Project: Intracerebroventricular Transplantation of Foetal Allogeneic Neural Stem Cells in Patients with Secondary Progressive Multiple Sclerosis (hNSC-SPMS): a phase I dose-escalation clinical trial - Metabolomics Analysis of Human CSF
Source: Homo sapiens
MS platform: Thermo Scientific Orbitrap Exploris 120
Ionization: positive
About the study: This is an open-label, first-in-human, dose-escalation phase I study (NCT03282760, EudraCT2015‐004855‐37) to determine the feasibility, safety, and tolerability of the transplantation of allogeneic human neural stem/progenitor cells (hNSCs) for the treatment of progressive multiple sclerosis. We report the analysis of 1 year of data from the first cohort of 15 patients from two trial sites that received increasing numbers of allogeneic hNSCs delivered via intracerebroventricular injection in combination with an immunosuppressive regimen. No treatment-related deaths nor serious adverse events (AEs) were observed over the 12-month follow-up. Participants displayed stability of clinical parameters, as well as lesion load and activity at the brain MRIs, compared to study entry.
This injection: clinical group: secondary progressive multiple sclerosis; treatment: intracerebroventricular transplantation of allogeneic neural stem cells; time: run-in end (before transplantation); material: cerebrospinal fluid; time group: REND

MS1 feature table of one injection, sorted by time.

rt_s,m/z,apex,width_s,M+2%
230,69.4946,1.4e5,2,-
230,259.8940,1.3e5,3,-
230,407.8196,3.8e5,3,-
230,89.0108,3.5e5,4,-
230,555.1764,3.4e5,42,-
230,168.9987,2.6e5,5,-
230,427.7983,2.4e5,3,-
230,224.9885,2.3e5,6,-
230,595.1558,2.1e5,7,-
230,140.9812,1.7e5,3,-
230,127.9795,1.5e5,4,-
230,310.9105,1.4e5,3,-
230,425.7742,1.4e5,2,-
230,196.0168,6.5e5,5,-
230,107.0200,5.9e5,3,-
230,248.1476,4.1e5,3,-
230,122.9639,3.7e5,4,-
230,537.1499,3.6e5,4,-
230,83.0605,2.6e5,13,-
230,249.9390,2.4e5,6,-
230,169.0059,2.0e5,7,-
230,96.0110,1.9e5,4,-
230,279.9002,1.4e5,3,-
230,152.4892,1.4e5,4,-
230,160.9643,1.4e5,3,-
231,117.5301,5.5e5,4,-
231,139.0410,4.3e5,4,-
231,125.5356,3.0e5,5,-
231,181.9958,2.9e5,4,-
231,261.4652,2.1e5,6,-
231,300.9207,2.1e5,5,-
231,118.0165,2.0e5,3,-
231,297.0366,1.8e5,6,-
231,108.0231,6.0e5,5,-
231,105.0164,4.3e5,4,-
231,98.0162,2.9e5,4,-
231,251.9345,2.8e5,3,-
231,172.9775,2.5e5,6,-
231,140.9513,2.3e5,4,-
231,196.9937,2.1e5,6,-
231,119.5174,2.0e5,2,-
231,117.0244,1.9e5,6,-
231,272.9139,1.7e5,2,-
231,191.0013,1.6e5,6,-
231,373.1050,9.2e4,2,-
231,114.9643,6.3e5,6,-
231,630.1928,3.4e5,9,-
231,89.0026,2.3e5,3,-
231,239.2370,2.3e5,5,-
231,610.1847,1.2e5,2,-
231,238.4626,1.1e5,2,-
231,102.0552,9.8e4,2,-
231,285.2424,9.3e4,3,-
231,234.1319,6.8e5,5,-
231,131.0350,4.5e5,2,-
231,333.0474,3.8e5,4,-
231,201.9910,3.2e5,6,-
231,150.9958,2.9e5,6,-
231,113.0295,2.2e5,5,-
231,90.9769,1.4e5,2,-
231,160.0055,1.2e5,5,-
231,503.1075,1.0e5,2,-
231,330.1629,9.0e4,2,-
232,119.0295,5.9e5,2,-
232,154.9669,4.2e5,7,-
232,138.4800,4.0e5,5,-
232,165.9829,2.9e5,7,-
232,556.1728,2.3e5,32,-
232,129.9790,2.1e5,6,-
232,172.9905,1.8e5,5,-
232,360.3190,1.7e5,7,-
232,173.0301,5.3e5,10,-
232,125.5296,3.9e5,4,-
232,125.9643,2.2e5,7,-
232,193.9891,2.0e5,7,-
232,203.0810,2.0e5,6,-
232,247.4677,1.5e5,4,-
232,136.0619,9.0e4,2,-
232,107.0200,4.4e5,4,-
232,111.5302,1.3e5,1,-
232,669.1753,1.3e5,2,-
232,138.9801,1.2e5,4,-
232,391.0912,7.6e4,2,-
233,166.9907,2.1e5,9,-
233,78.9991,1.5e5,2,-
233,224.9918,1.3e5,3,-
233,150.0142,2.9e5,15,-
233,193.5040,1.8e5,5,-
233,190.0714,1.5e5,12,-
233,954.9050,2.0e5,3,-
233,70.0126,1.6e5,3,-
233,249.9572,1.4e5,2,-
233,83.0378,9.8e4,11,-
233,181.9959,2.6e5,3,-
233,890.5802,2.4e5,5,-
233,429.0888,2.0e5,20,-
233,834.9194,1.7e5,4,-
234,955.3349,3.9e5,4,-
234,890.5127,3.4e5,2,-
234,890.7126,2.1e5,2,-
234,785.9242,2.0e5,5,-
234,891.8467,1.6e5,2,-
234,174.1277,1.4e5,14,-
234,891.5792,4.4e5,3,-
234,174.9533,4.3e5,3,-
234,318.8867,3.2e5,3,-
234,954.1212,2.4e5,2,-
234,131.9299,1.7e5,4,-
234,213.9829,1.3e5,2,-
234,115.5221,1.1e5,3,-
234,170.9610,9.7e4,1,-
234,953.8343,3.5e5,1,-
234,891.4458,3.0e5,2,-
234,786.6885,2.4e5,4,-
234,954.2628,1.5e5,4,-
234,84.0809,1.5e5,9,-
234,96.0110,8.7e4,3,-
234,953.9780,3.8e5,4,-
234,835.8564,3.7e5,3,-
234,891.5139,3.5e5,1,-
234,954.0498,3.4e5,1,-
234,891.3117,2.5e5,3,-
234,954.1914,2.2e5,2,-
234,834.7308,1.8e5,4,-
234,562.1293,1.2e5,5,-
234,110.5416,1.1e5,8,-
235,955.2632,3.7e5,1,-
235,835.0443,3.1e5,1,-
235,835.7307,2.9e5,5,-
235,132.0037,2.4e5,13,-
235,785.7480,1.5e5,4,-
235,448.1169,1.4e5,9,-
235,891.3803,3.1e5,3,-
235,955.4057,2.9e5,1,-
235,835.7943,2.9e5,5,-
235,786.6291,2.8e5,2,-
235,834.7948,2.6e5,4,-
235,131.0351,1.9e5,3,-
235,83.5359,1.7e5,7,-
235,890.7799,1.6e5,3,-
235,165.9942,1.4e5,7,-
235,743.2632,1.3e5,1,-
235,891.2446,1.2e5,2,-
235,98.0163,1.1e5,5,-
235,282.9104,2.7e5,5,-
235,785.8057,2.5e5,2,-
235,835.1691,1.4e5,2,-
235,786.9830,1.7e5,3,-
235,631.1935,1.3e5,3,-
236,890.4460,3.5e5,3,-
236,954.9770,2.0e5,3,-
236,140.0683,1.9e5,14,-
236,169.9602,1.0e5,5,-
236,91.0276,1.0e5,4,-
236,145.0353,2.9e5,26,-
236,611.1687,1.1e5,17,-
236,955.1201,2.9e5,4,-
236,891.7125,2.6e5,4,-
236,835.9811,2.4e5,4,-
236,786.8063,2.3e5,2,-
236,786.9240,2.0e5,2,-
236,536.1657,9.7e4,12,-
236,94.5469,8.2e4,8,-
237,954.1205,2.5e5,4,-
237,786.8669,2.3e5,2,-
237,835.9185,1.9e5,6,-
237,741.1958,1.4e5,4,-
237,776.2333,6.4e4,2,-
237,835.1063,1.5e5,3,-
237,829.7303,1.3e5,2,-
237,890.6466,1.2e5,3,-
237,891.9135,1.1e5,2,-
237,610.1847,8.5e4,7,-
237,125.9537,6.6e4,7,-
237,120.0256,8.6e4,4,-
237,703.2147,6.8e4,11,-
238,834.9202,2.4e5,2,-
238,954.1908,1.5e5,2,-
238,522.1361,1.2e5,6,-
238,836.1064,1.1e5,3,-
238,110.0088,9.8e4,5,-
238,296.5379,9.3e4,2,-
238,140.9618,6.2e4,3,-
238,354.9320,8.0e4,9,-
238,786.8647,2.2e5,2,-
238,193.9773,6.0e4,8,-
238,161.9696,5.2e4,2,-
239,954.9776,1.9e5,3,-
239,786.1008,1.1e5,4,-
239,890.7143,9.8e4,3,-
239,143.9969,7.8e4,9,-
239,786.5698,6.3e4,2,-
239,157.9738,5.1e4,3,-
239,199.0294,1.5e5,15,-
239,596.1560,6.0e4,15,-
239,636.1487,5.8e4,3,-
240,100.0395,5.7e4,3,-
240,224.9918,4.8e4,9,-
240,890.3796,1.5e5,4,-
240,835.0438,1.4e5,1,-
